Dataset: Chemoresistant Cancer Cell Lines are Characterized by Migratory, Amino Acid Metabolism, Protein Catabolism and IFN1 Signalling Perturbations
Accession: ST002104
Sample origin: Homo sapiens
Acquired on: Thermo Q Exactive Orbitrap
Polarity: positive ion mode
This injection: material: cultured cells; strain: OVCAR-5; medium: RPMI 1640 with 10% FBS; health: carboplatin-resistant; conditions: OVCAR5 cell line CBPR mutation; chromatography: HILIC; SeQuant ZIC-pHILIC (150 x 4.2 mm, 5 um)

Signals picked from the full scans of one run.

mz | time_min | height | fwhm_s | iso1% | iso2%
212.0538 | 9.72 | 1.4e6 | 13 | - | -
166.0627 | 9.72 | 1.3e6 | 8 | - | -
166.1169 | 9.72 | 6.7e5 | 10 | - | -
279.1590 | 9.72 | 6.4e5 | 17 | - | -
300.2044 | 9.74 | 1.2e6 | 20 | - | -
217.0039 | 9.74 | 1.0e6 | 44 | - | -
144.9332 | 9.74 | 8.4e5 | 5 | - | -
269.1245 | 9.74 | 8.3e5 | 13 | - | -
701.4917 | 9.75 | 6.2e5 | 9 | - | -
171.1491 | 9.75 | 6.0e5 | 22 | - | -
295.1289 | 9.77 | 3.1e6 | 14 | - | -
331.2543 | 9.77 | 1.0e6 | 33 | - | -
242.7920 | 9.77 | 6.4e5 | 11 | - | -
232.1904 | 9.77 | 6.0e5 | 17 | - | -
480.1623 | 9.78 | 9.3e5 | 8 | - | -
225.1315 | 9.78 | 7.9e5 | 5 | - | -
147.0278 | 9.78 | 6.6e5 | 25 | - | -
356.2795 | 9.78 | 5.3e5 | 6 | - | -
144.9666 | 9.80 | 2.5e6 | 6 | - | -
145.0012 | 9.80 | 2.2e6 | 5 | - | -
144.1021 | 9.80 | 1.7e6 | 10 | - | -
146.9645 | 9.80 | 1.3e6 | 6 | - | -
147.0001 | 9.80 | 1.1e6 | 7 | - | -
104.9590 | 9.80 | 8.5e5 | 39 | - | -
184.1183 | 9.81 | 1.1e6 | 15 | - | -
114.0914 | 9.81 | 8.0e5 | 14 | - | -
215.0940 | 9.81 | 7.3e5 | 26 | - | -
189.0735 | 9.83 | 8.1e5 | 11 | - | -
269.0747 | 9.83 | 6.6e5 | 10 | - | -
385.1013 | 9.84 | 7.9e5 | 21 | - | -
144.9633 | 9.86 | 2.4e6 | 21 | - | -
146.9962 | 9.86 | 1.1e6 | 25 | - | -
146.9611 | 9.86 | 1.1e6 | 25 | - | -
239.1391 | 9.86 | 6.8e5 | 8 | - | -
172.0797 | 9.86 | 6.2e5 | 11 | - | -
370.7536 | 9.86 | 6.1e5 | 5 | - | -
146.9339 | 9.87 | 6.6e5 | 22 | - | -
176.0920 | 9.89 | 1.2e6 | 20 | - | -
212.0876 | 9.90 | 2.9e6 | 8 | - | -
158.0814 | 9.90 | 2.4e6 | 14 | - | -
228.0979 | 9.90 | 1.1e6 | 23 | - | -
472.3768 | 9.90 | 7.9e5 | 23 | - | -
204.1333 | 9.90 | 6.2e5 | 9 | - | -
100.1121 | 9.90 | 5.3e5 | 7 | - | -
164.0377 | 9.93 | 2.3e6 | 17 | - | -
146.0272 | 9.93 | 1.3e6 | 19 | - | -
245.1498 | 9.93 | 8.3e5 | 16 | - | -
145.0025 | 9.95 | 2.6e6 | 6 | - | -
148.0606 | 9.95 | 8.7e5 | 15 | - | -
144.9582 | 9.96 | 8.8e5 | 7 | - | -
148.0968 | 9.99 | 3.0e6 | 12 | - | -
145.0279 | 9.99 | 1.2e6 | 33 | - | -
130.0638 | 9.99 | 9.8e5 | 18 | - | -
212.0620 | 9.99 | 5.8e5 | 13 | - | -
235.6889 | 10.01 | 7.3e5 | 11 | - | -
130.0298 | 10.01 | 6.0e5 | 5 | - | -
112.0507 | 10.02 | 7.9e5 | 12 | - | -
227.1874 | 10.02 | 6.9e5 | 15 | - | -
236.0728 | 10.02 | 6.5e5 | 7 | - | -
231.1336 | 10.02 | 6.1e5 | 36 | - | -
191.0666 | 10.04 | 1.8e6 | 10 | - | -
203.0815 | 10.04 | 1.1e6 | 15 | - | -
312.1109 | 10.04 | 7.8e5 | 10 | - | -
123.9551 | 10.04 | 5.8e5 | 9 | - | -
322.8275 | 10.07 | 7.0e5 | 13 | - | -
159.0652 | 10.08 | 1.5e6 | 11 | - | -
144.9376 | 10.10 | 1.0e6 | 9 | - | -
227.1017 | 10.10 | 5.7e5 | 9 | - | -
219.0976 | 10.13 | 3.0e6 | 10 | - | -
205.1182 | 10.13 | 2.3e6 | 13 | - | -
504.3268 | 10.13 | 7.2e5 | 7 | - | -
213.1327 | 10.13 | 5.9e5 | 5 | - | -
208.0987 | 10.14 | 1.6e6 | 7 | - | -
144.1022 | 10.14 | 1.3e6 | 21 | - | -
131.0472 | 10.14 | 1.1e6 | 11 | - | -
218.0352 | 10.14 | 9.4e5 | 10 | - | -
130.0690 | 10.14 | 8.1e5 | 5 | - | -
322.8670 | 10.14 | 6.1e5 | 6 | - | -
356.2790 | 10.14 | 5.9e5 | 15 | - | -
227.6771 | 10.16 | 1.2e6 | 8 | - | -
241.0796 | 10.16 | 1.1e6 | 10 | - | -
128.0710 | 10.16 | 8.0e5 | 7 | - | -
132.1184 | 10.19 | 2.7e6 | 5 | - | -
258.1085 | 10.19 | 1.2e6 | 19 | - | -
132.0780 | 10.19 | 8.4e5 | 10 | - | -
786.6009 | 10.19 | 7.1e5 | 5 | - | -
476.3287 | 10.21 | 9.9e5 | 7 | - | -
85.0284 | 10.21 | 6.2e5 | 16 | - | -
455.2031 | 10.22 | 7.0e5 | 8 | - | -
476.1356 | 10.22 | 6.9e5 | 9 | - | -
343.1895 | 10.24 | 3.5e6 | 21 | - | -
235.0504 | 10.24 | 2.0e6 | 15 | - | -
138.1219 | 10.24 | 1.4e6 | 12 | - | -
326.1087 | 10.25 | 1.1e6 | 10 | - | -
455.1529 | 10.25 | 9.9e5 | 11 | - | -
456.1507 | 10.25 | 8.4e5 | 12 | - | -
138.1159 | 10.27 | 2.9e6 | 18 | - | -
324.1102 | 10.27 | 2.4e6 | 11 | - | -
144.9937 | 10.27 | 2.2e6 | 16 | - | -
454.1527 | 10.27 | 1.6e6 | 14 | - | -
237.0485 | 10.27 | 1.1e6 | 15 | - | -
453.1534 | 10.27 | 1.1e6 | 11 | - | -
358.2699 | 10.28 | 2.1e6 | 15 | - | -
405.8066 | 10.28 | 1.1e6 | 14 | - | -
261.1587 | 10.28 | 8.6e5 | 10 | - | -
475.1350 | 10.28 | 8.2e5 | 9 | - | -
187.0718 | 10.28 | 8.0e5 | 8 | - | -
86.0993 | 10.28 | 7.6e5 | 9 | - | -
462.3512 | 10.28 | 7.5e5 | 15 | - | -
86.0987 | 10.28 | 6.6e5 | 20 | - | -
174.0138 | 10.30 | 9.9e5 | 38 | - | -
268.1617 | 10.33 | 2.1e6 | 20 | - | -
132.0600 | 10.33 | 1.9e6 | 20 | - | -
231.0742 | 10.34 | 1.0e6 | 12 | - | -
584.4380 | 10.36 | 1.8e6 | 20 | - | -
340.2813 | 10.36 | 8.9e5 | 20 | - | -
349.7665 | 10.36 | 7.6e5 | 7 | - | -
261.0987 | 10.37 | 3.4e6 | 16 | - | -
215.0355 | 10.37 | 5.8e5 | 17 | - | -
136.0757 | 10.39 | 6.1e5 | 5 | - | -
132.0882 | 10.40 | 3.3e6 | 15 | - | -
701.4923 | 10.40 | 1.7e6 | 21 | - | -
192.0655 | 10.40 | 1.2e6 | 16 | - | -
139.0979 | 10.42 | 1.4e6 | 24 | - | -
539.1592 | 10.42 | 1.4e6 | 14 | - | -
462.3494 | 10.42 | 6.4e5 | 14 | - | -
85.0478 | 10.42 | 5.9e5 | 13 | - | -
147.0764 | 10.43 | 3.0e6 | 20 | - | -
813.2174 | 10.43 | 1.4e6 | 13 | - | -
395.2149 | 10.43 | 7.8e5 | 12 | - | -
195.1230 | 10.43 | 5.4e5 | 10 | - | -
131.0474 | 10.45 | 2.4e6 | 17 | - | -
452.1009 | 10.45 | 1.4e6 | 21 | - | -
476.3293 | 10.45 | 9.5e5 | 18 | - | -
702.4961 | 10.45 | 8.6e5 | 15 | - | -
130.0366 | 10.46 | 3.5e6 | 14 | - | -
410.1170 | 10.46 | 2.8e6 | 12 | - | -
85.0523 | 10.46 | 1.2e6 | 21 | - | -
321.0060 | 10.46 | 1.1e6 | 14 | - | -
259.1369 | 10.46 | 9.3e5 | 5 | - | -
454.0979 | 10.46 | 8.8e5 | 15 | - | -
452.0453 | 10.48 | 6.2e5 | 6 | - | -
320.0065 | 10.48 | 5.9e5 | 6 | - | -
130.0327 | 10.49 | 2.9e6 | 16 | - | -
193.0585 | 10.49 | 2.1e6 | 12 | - | -
130.0100 | 10.49 | 1.9e6 | 9 | - | -
116.0708 | 10.49 | 1.2e6 | 12 | - | -
450.0481 | 10.49 | 1.1e6 | 13 | - | -
323.0030 | 10.49 | 7.5e5 | 11 | - | -
144.9349 | 10.49 | 7.1e5 | 14 | - | -
132.1212 | 10.51 | 2.7e6 | 5 | - | -
145.0041 | 10.51 | 1.5e6 | 5 | - | -
130.0284 | 10.51 | 1.5e6 | 10 | - | -
141.0660 | 10.51 | 1.5e6 | 15 | - | -
172.1164 | 10.51 | 7.8e5 | 18 | - | -
149.0233 | 10.51 | 6.3e5 | 11 | - | -
153.0351 | 10.51 | 6.0e5 | 6 | - | -
261.0870 | 10.52 | 1.8e6 | 10 | - | -
194.0847 | 10.52 | 1.6e6 | 35 | - | -
282.0780 | 10.52 | 8.9e5 | 12 | - | -
413.2883 | 10.55 | 7.4e5 | 7 | - | -
193.1418 | 10.55 | 5.5e5 | 6 | - | -
106.0865 | 10.57 | 1.4e6 | 13 | - | -
174.0138 | 10.57 | 7.3e5 | 12 | - | -
248.1492 | 10.60 | 1.5e6 | 11 | - | -
290.1533 | 10.60 | 6.9e5 | 11 | - | -
303.0563 | 10.61 | 2.4e6 | 11 | - | -
144.9934 | 10.61 | 2.3e6 | 14 | - | -
160.0968 | 10.61 | 1.0e6 | 17 | - | -
324.8653 | 10.61 | 7.6e5 | 33 | - | -
189.0872 | 10.63 | 2.0e6 | 12 | - | -
227.6773 | 10.63 | 1.0e6 | 19 | - | -
383.2174 | 10.63 | 9.3e5 | 14 | - | -
236.0729 | 10.63 | 6.9e5 | 11 | - | -
231.1340 | 10.63 | 6.9e5 | 12 | - | -
191.1029 | 10.63 | 6.1e5 | 5 | - | -
128.0709 | 10.63 | 5.4e5 | 9 | - | -
144.9633 | 10.64 | 2.2e6 | 5 | - | -
144.9977 | 10.64 | 1.8e6 | 30 | - | -
280.1392 | 10.64 | 1.6e6 | 15 | - | -
146.9683 | 10.64 | 1.2e6 | 27 | - | -
146.9963 | 10.64 | 6.9e5 | 6 | - | -
164.9818 | 10.66 | 6.8e5 | 11 | - | -
500.7134 | 10.66 | 5.8e5 | 11 | - | -
164.0921 | 10.67 | 1.3e6 | 7 | - | -
233.9274 | 10.67 | 7.9e5 | 24 | - | -
295.1290 | 10.67 | 7.6e5 | 22 | - | -
123.9551 | 10.67 | 5.5e5 | 7 | - | -
132.0632 | 10.69 | 3.1e6 | 10 | - | -
212.0742 | 10.69 | 1.6e6 | 12 | - | -
212.0790 | 10.69 | 1.3e6 | 12 | - | -
144.9360 | 10.69 | 1.1e6 | 47 | - | -
201.0870 | 10.69 | 1.1e6 | 14 | - | -
215.0942 | 10.69 | 8.1e5 | 9 | - | -
212.0156 | 10.69 | 6.8e5 | 7 | - | -
414.7809 | 10.69 | 6.4e5 | 8 | - | -
90.0915 | 10.69 | 6.1e5 | 14 | - | -
132.0808 | 10.71 | 2.8e6 | 12 | - | -
214.1001 | 10.71 | 1.7e6 | 20 | - | -
212.1162 | 10.71 | 1.1e6 | 7 | - | -
